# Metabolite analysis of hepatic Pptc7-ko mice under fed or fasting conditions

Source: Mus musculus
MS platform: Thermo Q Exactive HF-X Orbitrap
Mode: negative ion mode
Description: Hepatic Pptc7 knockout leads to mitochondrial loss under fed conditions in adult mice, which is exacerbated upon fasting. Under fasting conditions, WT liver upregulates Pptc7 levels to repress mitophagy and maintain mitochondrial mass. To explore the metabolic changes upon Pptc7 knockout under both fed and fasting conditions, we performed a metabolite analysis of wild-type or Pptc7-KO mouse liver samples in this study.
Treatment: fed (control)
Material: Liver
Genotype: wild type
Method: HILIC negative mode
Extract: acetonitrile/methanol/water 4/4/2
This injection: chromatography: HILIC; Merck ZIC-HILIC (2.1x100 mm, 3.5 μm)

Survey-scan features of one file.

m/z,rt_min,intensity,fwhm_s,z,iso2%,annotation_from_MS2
292.891,11.03,8.5e6,3,-,-,
236.987,11.03,5.9e6,5,-,-,
232.924,11.04,3.7e7,4,-,-,
270.925,11.04,1.3e7,4,-,-,
292.946,11.04,5.9e6,5,-,-,
96.959,11.06,4.9e8,4,1,5,
174.937,11.06,1.1e8,3,1,6,
629.135,11.06,1.3e7,3,1,7,
404.050,11.06,7.1e6,3,1,-,
175.936,11.06,6.3e6,3,-,-,
252.914,11.07,4.2e7,4,-,-,
194.927,11.07,1.1e7,3,-,-,
253.038,11.08,1.9e7,3,1,5,C8H13O7S-
298.069,11.10,1.1e7,3,1,-,
116.071,11.11,2.4e7,5,1,-,
182.043,11.11,1.0e7,5,1,-,
88.039,11.11,7.6e6,4,1,-,
160.061,11.11,6.1e8,5,1,1,
142.050,11.11,2.5e7,5,1,-,
289.068,11.12,1.6e7,5,1,2,
271.057,11.12,6.4e6,5,1,-,
112.936,11.14,1.1e8,2,-,-,
114.932,11.14,9.5e6,2,-,-,
323.028,11.15,5.6e8,3,1,2,
401.006,11.15,1.7e8,4,1,2,
647.064,11.15,3.3e7,2,1,5,
382.995,11.15,2.0e7,4,1,-,
422.953,11.15,1.2e7,3,1,5,
707.031,11.15,8.4e6,3,1,7,
478.983,11.16,1.9e7,4,1,8,
239.023,11.16,6.0e6,3,1,-,
435.021,11.17,6.7e6,3,1,-,
266.940,11.18,3.9e7,3,-,-,
494.988,11.18,1.1e7,3,1,-,
362.928,11.18,8.2e6,3,1,10,
188.962,11.19,1.2e8,4,1,3,
110.984,11.19,4.6e7,3,1,-,
78.958,11.19,3.4e7,4,-,-,
282.944,11.19,1.5e7,3,-,-,
342.911,11.19,8.7e6,3,1,-,
210.910,11.19,6.2e6,3,-,-,
300.001,11.20,1.3e7,4,1,-,
289.010,11.21,6.3e7,3,1,-,
289.511,11.21,1.1e7,3,2,-,
174.937,11.21,7.0e6,3,-,-,
579.027,11.22,1.2e8,3,1,5,Uridine 5'-diphosphoglucuronic acid; C15H22N2O18P2 [M-H]-
402.994,11.22,2.2e7,3,1,3,
386.033,11.22,1.2e7,4,1,7,
375.992,11.22,8.9e6,3,2,-,
426.022,11.23,1.3e8,4,1,2,
503.999,11.23,3.3e7,3,1,4,
194.905,11.23,3.0e7,8,-,-,
225.007,11.23,2.1e7,3,1,3,C6H9O7S-
310.902,11.23,9.1e6,5,-,-,
292.891,11.23,7.0e6,5,-,-,
448.004,11.23,5.8e6,4,1,-,
195.050,11.23,6.8e6,7,1,-,
82.953,11.24,2.1e7,25,-,-,
88.987,11.24,9.8e6,6,1,-,
84.950,11.24,7.6e6,19,-,-,
146.081,11.25,9.7e6,4,1,-,
220.118,11.26,2.2e7,4,1,-,
425.017,11.26,1.3e7,4,-,-,
325.519,11.26,8.9e6,4,1,-,
347.039,11.27,6.7e7,4,1,2,
171.006,11.29,5.8e8,4,1,1,
343.020,11.29,9.6e7,3,1,3,
402.987,11.29,5.9e7,3,1,2,
212.962,11.29,5.4e7,4,1,3,
78.958,11.29,5.0e7,4,-,-,
270.931,11.29,2.1e7,4,-,-,
366.965,11.29,1.9e7,3,1,2,
384.976,11.29,1.2e7,3,1,-,
230.973,11.29,1.2e7,4,-,-,
444.943,11.29,1.1e7,3,1,8,
426.932,11.29,9.7e6,3,1,7,
250.980,11.29,6.6e6,4,-,-,
248.983,11.30,1.9e8,4,-,-,
348.909,11.30,8.3e6,4,1,7,
249.983,11.30,7.3e6,4,-,-,
371.538,11.31,3.0e7,3,2,-,
168.990,11.31,5.8e6,4,-,-,
326.961,11.32,3.6e7,6,-,-,
146.045,11.32,1.9e7,6,1,-,
190.035,11.32,6.5e6,4,1,-,
344.971,11.32,6.1e6,6,1,5,
191.019,11.33,3.1e7,7,1,1,Citric acid; C6H8O7 [M-H]-
88.987,11.33,7.9e6,3,-,-,
229.011,11.34,5.7e7,4,1,2,C5H10O8P-
306.989,11.34,1.7e7,4,1,2,
270.968,11.34,8.6e6,4,-,-,
84.950,11.34,6.8e6,10,-,-,
214.048,11.35,8.5e7,4,1,1,
604.070,11.35,6.2e6,3,1,6,C16H24N5O16P2-
235.953,11.43,2.2e7,12,-,-,
288.145,11.44,1.1e7,5,1,2,
145.050,11.45,1.1e7,5,1,-,
445.053,11.48,2.7e7,3,1,3,Cdp-ethanolamine; C11H20N4O11P2 [M-H]-
313.931,11.48,1.7e7,11,-,-,
232.924,11.49,3.2e7,16,-,-,
310.902,11.49,1.4e7,13,-,-,
292.891,11.49,1.1e7,13,-,-,
370.868,11.49,9.1e6,12,1,-,
208.934,11.49,9.0e6,13,-,-,
259.022,11.50,6.6e6,4,1,-,
94.980,11.51,1.4e7,38,-,-,
146.965,11.51,7.2e6,10,-,-,
252.485,11.51,6.7e6,4,-,-,
289.033,11.56,2.6e7,3,1,2,C7H14O10P-
194.905,11.56,2.3e7,3,-,-,
367.010,11.56,8.3e6,2,1,-,
546.075,11.56,7.2e6,3,2,-,
535.084,11.57,4.5e7,4,2,-,
191.019,11.57,3.0e7,13,1,1,Citric acid; C6H8O7 [M-H]-
440.028,11.57,3.0e7,3,1,3,
166.974,11.57,2.3e7,4,1,-,
210.028,11.57,2.1e7,4,1,1,
244.952,11.57,2.0e7,2,-,-,
322.044,11.57,1.6e7,4,1,2,
422.087,11.57,8.8e6,4,1,-,
288.006,11.57,7.6e6,3,-,-,
362.051,11.59,1.7e8,4,1,2,
78.958,11.61,1.1e8,9,1,1,
194.946,11.61,6.3e7,5,-,-,
176.935,11.61,2.4e7,5,-,-,
196.894,11.61,8.7e6,10,-,-,
96.969,11.62,3.2e8,7,1,1,
254.913,11.62,2.4e7,9,-,-,
275.125,11.62,1.1e7,4,1,-,
178.972,11.62,9.1e6,11,1,-,
216.928,11.62,8.6e6,5,-,-,
434.813,11.65,5.7e6,9,1,-,
96.959,11.66,9.8e6,9,-,-,
316.116,11.67,4.8e7,4,1,2,
242.080,11.67,4.3e7,4,1,1,C7H17NO6P-
354.072,11.67,2.7e7,5,1,3,
314.880,11.67,2.4e7,9,-,-,
374.846,11.67,1.4e7,9,1,9,
432.049,11.68,6.6e6,5,1,-,
174.946,11.71,1.8e8,12,1,3,
252.924,11.71,1.0e8,8,-,-,
234.913,11.71,6.4e7,8,-,-,
253.923,11.71,1.0e7,8,1,3,
175.946,11.71,9.2e6,11,-,-,
408.879,11.71,8.4e6,6,1,-,
348.912,11.71,7.8e6,6,1,8,
254.921,11.71,6.8e6,8,-,-,
235.913,11.71,6.3e6,7,1,3,
372.857,11.71,6.1e6,8,1,-,
312.891,11.72,3.7e7,7,-,-,
330.901,11.72,2.7e7,6,1,9,
390.868,11.72,9.1e6,7,1,-,
294.880,11.72,6.8e6,7,-,-,
194.905,11.74,1.8e7,6,-,-,
230.529,11.75,6.2e7,3,2,-,
269.518,11.75,2.8e7,2,2,-,
462.067,11.75,1.8e7,3,1,3,C14H18N5O11P [M-H]-
308.507,11.75,1.4e7,3,1,-,
259.022,11.75,8.3e6,5,1,-,
260.513,11.75,7.7e6,2,2,-,
310.902,11.75,6.9e6,7,-,-,
292.891,11.77,5.9e6,7,-,-,
232.924,11.78,2.3e7,10,-,-,
235.953,11.78,1.2e7,4,-,-,
313.931,11.78,8.4e6,3,-,-,
146.965,11.79,6.1e6,4,-,-,
428.026,11.80,6.8e6,4,1,2,
333.028,11.81,6.0e6,5,2,-,
305.068,11.83,8.6e7,4,2,-,
172.957,11.83,6.2e7,11,-,-,
611.145,11.83,4.0e7,4,1,10,
649.100,11.83,1.4e7,4,1,19,
232.979,11.83,1.1e7,10,-,-,
154.947,11.83,1.0e7,10,-,-,
306.066,11.83,6.5e6,4,2,-,
173.957,11.83,6.4e6,10,1,5,
324.046,11.85,1.5e7,3,2,-,
343.024,11.86,8.7e6,3,2,-,
154.061,11.86,8.4e6,3,1,-,C6H9N3O2 [M-H]-
159.964,11.93,6.1e6,10,-,-,
142.974,11.95,6.4e6,13,1,8,
156.990,11.95,6.8e8,12,1,8,
352.945,11.97,5.9e7,7,-,-,
254.968,11.97,3.5e7,9,1,15,
450.922,11.97,3.4e7,6,-,-,
548.899,11.97,1.3e7,6,1,38,
452.919,11.97,1.0e7,6,1,-,
354.942,11.99,1.2e7,7,-,-,
434.947,12.00,9.0e6,9,1,23,
336.971,12.01,1.3e7,11,1,14,
238.994,12.10,1.6e7,12,1,7,
418.974,12.10,7.0e6,7,1,11,
141.016,12.15,8.1e8,11,1,1,
223.019,12.15,7.8e7,8,1,1,
305.023,12.15,5.4e7,6,1,2,
387.026,12.15,2.9e7,6,1,2,
320.997,12.15,1.8e7,9,-,-,
403.000,12.15,1.3e7,7,1,7,
469.029,12.15,9.8e6,5,1,5,
143.990,12.15,9.1e6,10,1,-,
485.003,12.15,6.0e6,6,1,7,
127.000,12.16,7.4e6,12,1,-,
124.001,12.17,7.9e6,11,1,-,
140.908,12.21,1.2e7,9,1,-,
141.123,12.21,7.5e6,9,1,-,
140.011,12.87,5.2e7,4,-,-,
78.958,12.87,1.2e7,5,-,-,
217.989,12.87,7.2e6,4,-,-,
295.966,12.87,5.7e6,4,-,-,
242.079,14.27,1.7e7,7,1,1,C7H17NO6P-
168.042,14.27,1.2e7,7,1,-,C4H11NO4P-
313.931,14.28,2.4e7,521,-,-,
235.953,14.28,2.0e7,540,-,-,
79.956,14.35,6.4e6,5,-,-,
79.956,14.47,7.3e6,3,-,-,
154.947,14.63,2.1e7,461,-,-,
391.908,15.18,1.0e7,507,-,-,
286.912,15.70,6.0e6,468,-,-,
370.868,15.74,4.0e7,441,-,-,
430.835,15.74,1.4e7,398,-,-,
232.924,15.81,1.1e8,503,-,-,
292.891,15.81,4.1e7,458,-,-,
311.901,15.81,1.1e7,470,-,-,
371.868,15.81,1.0e7,416,-,-,
293.891,15.81,8.0e6,440,-,-,
508.812,15.98,8.9e6,347,-,-,
173.957,15.99,1.6e7,529,-,-,
233.924,15.99,1.6e7,500,-,-,
208.934,15.99,1.1e7,485,-,-,
156.998,16.31,6.9e6,545,-,-,
174.954,16.56,1.2e7,534,-,-,
312.898,16.56,7.8e6,449,-,-,
292.946,16.61,1.6e7,494,-,-,
234.921,16.62,1.1e7,503,-,-,
372.865,16.62,7.1e6,404,-,-,
310.902,17.18,5.5e7,470,-,-,
131.082,17.29,1.4e7,8,1,-,
145.097,17.30,1.4e7,8,1,-,
172.957,17.39,1.6e8,531,-,-,
232.978,18.33,2.9e7,523,-,-,
155.001,18.33,1.8e8,551,-,-,
156.000,18.33,9.7e6,546,-,-,
94.980,18.67,2.9e7,537,-,-,
154.947,20.06,1.4e7,89,-,-,
154.946,22.12,1.3e7,56,-,-,
232.924,22.15,3.4e8,29,-,-,
370.868,22.15,7.1e7,18,1,17,
172.957,22.15,6.5e7,56,-,-,
293.891,22.15,3.9e7,23,-,-,
173.957,22.15,6.3e6,56,-,-,
310.902,22.16,2.3e8,23,-,-,
292.891,22.16,1.9e8,23,-,-,
311.901,22.16,4.4e7,23,-,-,
312.898,22.16,3.1e7,22,-,-,
294.888,22.16,2.5e7,24,-,-,
274.880,22.16,6.0e6,26,-,-,
292.946,22.17,5.7e7,28,-,-,
233.924,22.17,5.1e7,29,1,2,
434.861,22.17,1.8e7,52,1,18,
430.835,22.17,1.3e7,16,1,23,
352.857,22.17,7.9e6,23,-,-,
572.805,22.17,6.4e6,18,1,30,
294.942,22.17,6.0e6,23,-,-,
494.828,22.17,5.9e6,42,1,26,
234.921,22.18,3.6e7,29,-,-,
293.945,22.18,8.5e6,24,-,-,
255.233,22.23,3.2e7,72,1,-,
283.264,22.23,2.0e7,49,-,-,
82.953,22.30,1.2e7,56,-,-,
112.985,22.31,7.7e6,67,-,-,
146.965,22.86,7.1e7,116,-,-,
314.928,22.86,1.2e7,58,-,-,
374.894,22.86,7.6e6,58,-,-,
143.990,22.93,8.3e6,38,-,-,
